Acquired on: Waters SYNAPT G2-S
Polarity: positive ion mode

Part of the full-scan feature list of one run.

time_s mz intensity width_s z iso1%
42 177.088 1.6e5 12 - -
42 253.142 4.0e4 15 - -
42 267.157 1.1e4 12 - -
45 119.086 6.2e4 9 - -
65 722.504 1.9e4 14 - -
65 766.530 1.7e4 14 - -
65 810.557 1.1e4 14 - -
68 634.452 3.5e4 12 - -
68 590.425 2.8e4 12 - -
68 678.477 2.0e4 12 - -
71 546.399 2.5e4 12 - -
71 502.373 2.1e4 12 - -
80 372.347 7.4e3 15 - -
112 256.263 1.1e4 32 - -
161 284.294 1.5e4 379 1 24
213 646.468 8.6e3 527 - -
219 593.442 6.6e4 160 - -
219 704.009 4.7e4 157 1 15
219 557.915 9.4e3 296 2 47
219 513.386 7.7e3 232 2 54
219 535.901 7.2e3 222 2 42
222 681.494 7.3e4 165 1 32
222 770.048 1.9e4 163 2 50
222 579.927 1.4e4 248 2 42
222 792.061 1.4e4 122 - -
222 496.876 7.6e3 149 - -
222 756.032 7.5e3 216 - -
225 623.451 2.8e4 344 2 65
225 667.478 2.8e4 370 2 73
225 601.440 2.6e4 417 2 67
225 711.505 1.7e4 472 2 75
225 393.299 9.1e3 443 - -
225 682.998 8.3e3 133 - -
225 562.915 7.7e3 96 2 81
228 637.469 7.9e4 157 2 67
228 615.455 7.1e4 163 2 69
228 725.521 4.7e4 160 2 78
228 549.416 3.5e4 151 2 61
228 689.492 2.2e4 518 2 74
228 704.510 2.1e4 166 - -
